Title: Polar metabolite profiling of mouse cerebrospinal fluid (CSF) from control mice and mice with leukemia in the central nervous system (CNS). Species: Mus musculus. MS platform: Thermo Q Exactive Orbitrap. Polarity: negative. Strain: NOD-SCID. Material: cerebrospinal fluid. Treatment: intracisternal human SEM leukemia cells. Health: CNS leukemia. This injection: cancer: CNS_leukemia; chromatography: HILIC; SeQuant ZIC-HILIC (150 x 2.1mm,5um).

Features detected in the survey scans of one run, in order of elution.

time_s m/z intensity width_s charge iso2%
12 80.965 1.5e6 27 - -
12 75.009 1.2e6 34 - -
12 88.004 9.0e5 39 - -
21 123.902 8.6e5 101 - -
24 128.035 2.5e6 163 - -
24 272.003 4.3e5 3 - -
36 80.965 1.5e6 68 - -
36 120.067 1.3e6 12 - -
45 123.056 9.3e5 54 - -
51 96.970 1.1e6 177 - -
51 109.041 6.7e5 40 - -
54 89.024 2.2e6 27 - -
54 75.009 1.1e6 20 - -
54 88.004 8.0e5 17 - -
62 120.067 1.2e6 13 - -
65 99.009 8.1e5 56 - -
75 75.009 1.0e6 7 - -
75 100.986 4.6e5 31 - -
76 88.004 7.7e5 13 - -
99 123.056 8.4e5 16 - -
101 120.067 1.3e6 11 - -
101 165.041 8.6e5 11 - -
104 435.959 3.0e6 8 - -
104 362.971 1.1e6 6 - -
104 88.004 1.0e6 136 - -
104 318.980 9.5e5 6 - -
104 317.143 6.6e5 11 - -
105 298.157 3.2e6 13 - -
105 268.983 8.1e5 6 - -
106 89.024 2.0e6 64 - -
106 325.185 2.0e6 12 1 -
106 266.032 1.2e6 15 - -
106 154.995 1.1e6 8 - -
106 799.255 6.9e5 8 - -
106 225.010 4.7e5 4 - -
107 265.148 1.7e6 11 - -
107 735.176 4.8e6 13 - -
107 868.987 1.8e6 16 - -
107 416.948 1.1e6 16 - -
107 280.953 1.0e6 6 - -
107 879.979 1.0e6 14 - -
107 295.138 1.0e6 9 - -
107 337.013 9.3e5 13 - -
107 239.060 8.3e5 10 - -
107 135.986 8.0e5 16 - -
107 388.061 7.9e5 14 - -
107 353.975 6.7e5 15 - -
107 349.031 5.8e5 3 - -
107 269.132 5.7e5 14 - -
107 94.337 5.2e5 8 - -
107 690.159 5.0e5 8 - -
107 237.117 4.6e5 8 - -
107 299.158 4.5e5 5 - -
109 352.972 5.2e6 12 - -
109 276.988 4.1e6 13 1 -
109 375.250 3.8e6 16 - -
109 180.013 3.6e6 13 - -
109 455.972 2.6e6 14 - -
109 350.017 2.6e6 13 - -
109 260.993 2.6e6 13 - -
109 736.179 2.3e6 13 - -
109 94.226 2.2e6 13 - -
109 798.253 2.1e6 14 - -
109 259.985 2.0e6 13 - -
109 815.032 2.0e6 13 - -
109 506.979 1.9e6 19 - -
109 226.030 1.9e6 5 - -
109 426.988 1.8e6 7 - -
109 209.085 1.7e6 9 - -
109 154.002 1.5e6 9 - -
109 185.969 1.5e6 21 - -
109 456.964 1.5e6 9 - -
109 290.991 1.5e6 6 - -
109 723.158 1.3e6 13 - -
109 689.156 1.3e6 10 - -
109 336.012 1.2e6 8 - -
109 422.771 1.1e6 9 - -
109 156.001 1.1e6 13 - -
109 299.149 1.0e6 11 - -
109 94.224 1.0e6 13 - -
109 847.089 1.0e6 8 - -
109 363.978 9.3e5 11 - -
109 218.986 8.2e5 6 - -
109 869.990 7.8e5 14 - -
109 309.154 6.9e5 13 - -
109 409.986 6.8e5 13 - -
109 647.107 5.9e5 5 - -
109 279.124 5.2e5 16 - -
110 391.025 2.9e6 11 1 -
110 224.002 2.0e6 11 - -
110 334.001 6.3e5 14 - -
110 420.034 5.0e6 14 1 -
110 94.113 3.5e6 13 - -
110 244.009 2.3e6 14 - -
110 878.977 2.2e6 14 - -
110 832.989 1.9e6 11 - -
110 105.751 1.7e6 14 - -
110 348.038 1.6e6 11 - -
110 168.966 1.6e6 14 - -
110 94.753 1.4e6 14 - -
110 365.989 1.4e6 15 - -
110 257.982 1.2e6 5 - -
110 378.968 1.1e6 8 - -
110 108.004 1.1e6 9 - -
110 179.017 8.8e5 14 - -
110 223.101 7.8e5 7 - -
110 94.335 7.5e5 13 - -
110 289.980 4.5e5 8 - -
110 376.252 4.1e5 5 - -
112 275.980 5.0e6 13 - -
112 335.009 4.7e6 12 - -
112 308.981 3.5e6 14 1 -
112 341.061 8.4e5 13 - -
112 633.092 8.3e5 9 - -
112 408.982 4.7e6 12 - -
112 228.022 2.5e6 13 - -
112 427.000 2.0e6 13 - -
112 257.990 1.6e6 17 - -
112 154.996 1.5e6 6 - -
112 410.979 1.4e6 11 - -
112 305.019 1.4e6 13 - -
112 383.009 1.3e6 14 - -
112 305.975 1.3e6 8 - -
112 154.003 1.3e6 8 - -
112 423.229 1.2e6 13 - -
112 151.981 1.2e6 14 - -
112 379.204 1.0e6 14 - -
112 366.982 9.9e5 14 - -
112 321.001 9.7e5 8 - -
112 275.006 8.6e5 7 - -
112 239.129 6.4e5 16 - -
112 316.011 5.6e5 14 - -
112 267.025 5.5e5 11 - -
112 226.109 5.4e5 8 - -
113 382.998 1.3e6 12 - -
113 336.022 1.2e6 14 - -
113 698.011 8.6e5 7 - -
113 619.076 7.0e5 9 - -
114 393.023 4.5e6 12 1 -
114 422.959 2.5e6 5 - -
114 212.002 1.9e6 13 - -
114 378.975 1.9e6 16 - -
114 123.999 1.7e6 17 - -
114 210.041 1.0e6 17 - -
114 168.989 9.6e5 9 - -
114 107.991 9.5e5 13 - -
114 223.134 7.3e5 11 - -
114 438.990 6.0e5 5 - -
114 242.020 5.6e5 9 - -
114 318.998 5.5e5 5 - -
114 693.142 5.0e5 5 - -
114 306.027 4.7e5 11 - -
115 309.171 2.9e6 11 - -
115 458.970 1.5e6 11 - -
115 583.932 1.5e6 10 1 62
115 195.070 1.4e6 8 - -
115 199.170 1.3e6 13 - -
115 332.975 8.6e5 11 - -
115 457.976 8.0e5 8 - -
115 375.997 7.4e5 7 - -
115 249.150 7.2e5 7 - -
115 282.208 5.0e5 6 - -
115 334.972 4.6e5 7 - -
115 237.080 4.3e5 5 - -
116 269.140 7.8e5 10 - -
116 273.478 7.3e5 9 - -
117 456.975 3.2e6 8 - -
117 503.974 2.4e6 10 1 45
117 352.982 1.5e6 14 - -
117 185.155 9.2e5 11 - -
117 253.145 7.4e5 8 - -
117 485.992 6.2e5 7 - -
117 323.000 5.6e5 5 - -
118 550.963 5.0e6 11 - -
118 349.978 2.3e6 11 - -
118 639.902 1.7e6 11 - -
118 551.956 1.5e6 10 - -
118 251.483 9.0e5 10 2 -
118 605.059 8.9e5 10 - -
118 350.985 3.3e6 13 - -
118 272.096 1.5e6 7 - -
118 296.037 1.2e6 8 - -
118 347.054 1.1e6 12 - -
118 332.984 1.0e6 10 - -
118 229.064 1.0e6 6 - -
118 303.065 7.3e5 8 - -
118 172.143 5.9e5 13 - -
118 674.043 5.7e5 4 - -
118 780.968 4.6e5 8 - -
118 151.040 4.0e5 14 - -
120 230.997 4.2e6 8 - -
120 302.061 3.3e6 12 - -
120 249.032 2.8e6 7 1 -
120 165.041 2.6e6 11 - -
120 454.987 1.6e6 8 - -
120 673.038 1.5e6 7 - -
120 181.054 1.3e6 11 - -
120 138.002 1.1e6 11 - -
120 770.060 1.1e6 10 - -
120 175.088 9.8e5 10 - -
